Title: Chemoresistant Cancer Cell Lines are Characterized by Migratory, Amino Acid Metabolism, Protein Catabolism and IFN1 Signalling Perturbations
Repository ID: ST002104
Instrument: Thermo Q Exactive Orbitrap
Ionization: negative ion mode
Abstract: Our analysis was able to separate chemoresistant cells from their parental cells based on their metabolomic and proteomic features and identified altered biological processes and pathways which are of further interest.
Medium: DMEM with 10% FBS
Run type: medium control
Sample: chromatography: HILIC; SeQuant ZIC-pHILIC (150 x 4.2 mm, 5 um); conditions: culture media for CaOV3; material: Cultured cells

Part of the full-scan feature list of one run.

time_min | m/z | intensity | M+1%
15.54 | 522.6553 | 9.5e5 | -
15.54 | 544.6642 | 8.4e5 | -
15.54 | 203.0088 | 7.4e5 | -
15.54 | 451.7201 | 7.2e5 | -
15.54 | 556.6750 | 6.8e5 | -
15.54 | 345.7855 | 5.8e5 | -
15.54 | 538.6282 | 5.2e5 | -
15.54 | 570.6328 | 4.9e5 | -
15.54 | 726.5106 | 4.9e5 | -
15.54 | 602.6849 | 4.6e5 | -
15.54 | 314.7854 | 4.5e5 | -
15.54 | 598.5931 | 3.8e5 | -
15.55 | 372.7682 | 2.5e6 | -
15.55 | 461.7027 | 1.9e6 | -
15.55 | 430.7265 | 1.7e6 | -
15.55 | 463.6994 | 1.6e6 | -
15.55 | 656.6016 | 1.6e6 | -
15.55 | 453.7178 | 1.4e6 | -
15.55 | 654.6057 | 1.3e6 | -
15.55 | 452.7191 | 1.3e6 | -
15.55 | 238.8629 | 1.3e6 | -
15.55 | 542.6825 | 1.3e6 | -
15.55 | 457.7241 | 1.2e6 | -
15.55 | 454.7172 | 9.9e5 | -
15.55 | 486.7046 | 9.8e5 | -
15.55 | 196.8699 | 8.8e5 | -
15.55 | 375.7632 | 8.8e5 | -
15.55 | 431.7236 | 8.0e5 | -
15.55 | 506.6974 | 8.0e5 | -
15.55 | 574.6646 | 8.0e5 | -
15.55 | 543.6617 | 7.1e5 | -
15.55 | 393.7630 | 6.3e5 | -
15.55 | 92.9337 | 5.8e5 | -
15.55 | 602.6361 | 5.6e5 | -
15.57 | 598.6434 | 2.7e6 | -
15.57 | 596.6462 | 2.7e6 | -
15.57 | 474.7129 | 2.4e6 | 40
15.57 | 416.7532 | 2.3e6 | -
15.57 | 580.6756 | 2.1e6 | -
15.57 | 128.0351 | 1.9e6 | -
15.57 | 427.7467 | 1.4e6 | -
15.57 | 584.6962 | 1.4e6 | -
15.57 | 638.6337 | 1.3e6 | -
15.57 | 477.7206 | 1.3e6 | -
15.57 | 428.7449 | 1.2e6 | -
15.57 | 369.7877 | 1.2e6 | -
15.57 | 636.6336 | 1.2e6 | -
15.57 | 447.7424 | 1.2e6 | -
15.57 | 395.7593 | 1.2e6 | -
15.57 | 470.7188 | 1.2e6 | -
15.57 | 582.6745 | 1.1e6 | -
15.57 | 509.7081 | 1.1e6 | -
15.57 | 642.6546 | 1.1e6 | -
15.57 | 485.7051 | 1.0e6 | -
15.57 | 658.5986 | 9.6e5 | -
15.57 | 399.7655 | 9.5e5 | -
15.57 | 397.7693 | 9.2e5 | -
15.57 | 470.7455 | 7.6e5 | -
15.57 | 513.6781 | 7.6e5 | -
15.57 | 499.7225 | 7.4e5 | -
15.57 | 378.7592 | 7.0e5 | -
15.57 | 400.7885 | 6.9e5 | -
15.58 | 522.7184 | 2.5e6 | -
15.58 | 358.7943 | 2.1e6 | -
15.58 | 578.6780 | 2.1e6 | -
15.58 | 644.6515 | 1.7e6 | -
15.58 | 495.7474 | 1.7e6 | -
15.58 | 452.7484 | 1.5e6 | -
15.58 | 451.7497 | 1.4e6 | -
15.58 | 646.6482 | 1.3e6 | -
15.58 | 389.7841 | 1.3e6 | -
15.58 | 417.7652 | 1.3e6 | -
15.58 | 516.7069 | 1.2e6 | -
15.58 | 388.7862 | 1.1e6 | -
15.58 | 471.7455 | 1.0e6 | -
15.58 | 419.7625 | 9.6e5 | -
15.58 | 533.7107 | 9.5e5 | -
15.58 | 704.6076 | 9.2e5 | -
15.58 | 500.7232 | 8.9e5 | -
15.58 | 458.7480 | 8.8e5 | -
15.58 | 414.7850 | 8.3e5 | -
15.58 | 508.7077 | 7.9e5 | -
15.58 | 390.7827 | 5.8e5 | -
15.58 | 132.9245 | 4.7e5 | -
15.58 | 361.8037 | 4.3e5 | -
15.60 | 464.7602 | 2.6e6 | -
15.60 | 568.7259 | 2.3e6 | -
15.60 | 445.7746 | 2.2e6 | -
15.60 | 446.7726 | 2.1e6 | -
15.60 | 406.7999 | 2.0e6 | -
15.60 | 588.6888 | 1.8e6 | -
15.60 | 392.7931 | 1.8e6 | -
15.60 | 530.7317 | 1.7e6 | -
15.60 | 503.7333 | 1.6e6 | -
15.60 | 626.6849 | 1.6e6 | -
15.60 | 518.7258 | 1.6e6 | -
15.60 | 412.7886 | 1.5e6 | -
15.60 | 524.7195 | 1.4e6 | -
15.60 | 393.7907 | 1.4e6 | -
15.60 | 628.6811 | 1.4e6 | -
15.60 | 413.7873 | 1.4e6 | -
15.60 | 442.7660 | 1.4e6 | 46
15.60 | 566.7289 | 1.3e6 | -
15.60 | 506.7554 | 1.3e6 | -
15.60 | 450.7518 | 1.3e6 | -
15.60 | 475.7532 | 1.3e6 | -
15.60 | 359.8068 | 1.2e6 | -
15.60 | 368.7883 | 1.1e6 | -
15.60 | 494.7471 | 1.1e6 | -
15.60 | 447.7723 | 1.1e6 | -
15.60 | 473.7489 | 9.8e5 | -
15.60 | 547.7273 | 9.7e5 | -
15.60 | 476.7517 | 9.5e5 | -
15.60 | 441.7668 | 9.2e5 | -
15.60 | 692.6588 | 9.1e5 | -
15.60 | 672.6945 | 8.4e5 | -
15.60 | 624.6897 | 8.3e5 | -
15.61 | 508.7721 | 2.8e6 | -
15.61 | 616.7310 | 2.5e6 | -
15.61 | 634.6989 | 2.4e6 | -
15.61 | 366.8084 | 2.4e6 | -
15.61 | 308.8497 | 2.2e6 | -
15.61 | 436.7925 | 2.2e6 | -
15.61 | 680.7075 | 2.1e6 | -
15.61 | 632.7021 | 2.0e6 | -
15.61 | 682.7057 | 2.0e6 | -
15.61 | 614.7339 | 1.9e6 | -
15.61 | 466.7669 | 1.8e6 | -
15.61 | 224.9156 | 1.7e6 | -
15.61 | 570.7231 | 1.6e6 | -
15.61 | 441.7966 | 1.6e6 | -
15.61 | 407.8118 | 1.6e6 | -
15.61 | 472.7714 | 1.5e6 | -
15.61 | 416.7953 | 1.5e6 | -
15.61 | 384.8080 | 1.5e6 | -
15.61 | 512.7654 | 1.5e6 | -
15.61 | 383.8092 | 1.5e6 | -
15.61 | 498.7592 | 1.4e6 | -
15.61 | 437.7896 | 1.4e6 | -
15.61 | 493.7806 | 1.3e6 | -
15.61 | 417.7939 | 1.3e6 | -
15.61 | 387.8157 | 1.2e6 | -
15.61 | 328.8590 | 1.2e6 | -
15.61 | 674.6911 | 1.1e6 | -
15.61 | 448.7945 | 9.7e5 | -
15.61 | 487.3041 | 9.4e5 | -
15.61 | 382.8117 | 8.1e5 | -
15.61 | 548.7295 | 8.0e5 | -
15.61 | 488.7706 | 6.9e5 | -
15.61 | 564.7118 | 6.7e5 | -
15.61 | 226.9126 | 5.8e5 | -
15.63 | 556.7759 | 2.7e6 | -
15.63 | 558.7728 | 2.4e6 | -
15.63 | 440.7985 | 2.0e6 | -
15.63 | 728.7115 | 2.0e6 | -
15.63 | 496.7989 | 1.9e6 | -
15.63 | 431.8146 | 1.7e6 | -
15.63 | 460.7942 | 1.6e6 | -
15.63 | 662.7387 | 1.6e6 | -
15.63 | 464.8005 | 1.5e6 | -
15.63 | 378.8335 | 1.5e6 | -
15.63 | 454.8172 | 1.3e6 | -
15.63 | 484.7972 | 1.3e6 | -
15.63 | 414.8140 | 1.1e6 | -
15.63 | 722.6970 | 1.1e6 | -
15.63 | 578.7388 | 9.9e5 | -
15.63 | 97.9776 | 9.2e5 | -
15.63 | 506.7954 | 9.0e5 | -
15.63 | 446.7978 | 9.0e5 | -
15.63 | 492.7807 | 8.8e5 | -
15.63 | 202.9337 | 8.1e5 | -
15.63 | 348.8428 | 8.0e5 | -
15.63 | 472.8216 | 7.2e5 | -
15.63 | 157.9599 | 5.7e5 | -
15.63 | 116.9511 | 5.4e5 | -
15.63 | 371.8477 | 5.1e5 | -
15.64 | 710.7454 | 2.7e6 | -
15.64 | 373.8566 | 2.1e6 | -
15.64 | 487.8043 | 2.1e6 | -
15.64 | 566.7872 | 2.1e6 | -
15.64 | 390.8352 | 2.0e6 | -
15.64 | 816.7135 | 1.8e6 | -
15.64 | 319.8758 | 1.7e6 | -
15.64 | 488.8043 | 1.6e6 | -
15.64 | 402.8351 | 1.5e6 | -
15.64 | 606.7805 | 1.5e6 | -
15.64 | 520.8263 | 1.5e6 | -
15.64 | 332.8769 | 1.4e6 | -
15.64 | 712.7459 | 1.3e6 | -
15.64 | 320.8747 | 1.3e6 | -
15.64 | 401.8369 | 1.2e6 | -
15.64 | 416.8592 | 1.2e6 | -
15.64 | 264.9082 | 1.2e6 | -
15.64 | 1046.6023 | 1.2e6 | -
15.64 | 479.8222 | 1.0e6 | -
15.66 | 418.8558 | 2.7e6 | 43
15.66 | 372.8581 | 2.6e6 | -
15.66 | 406.8417 | 2.2e6 | -
15.66 | 377.8628 | 1.9e6 | -
15.66 | 670.7535 | 1.9e6 | -
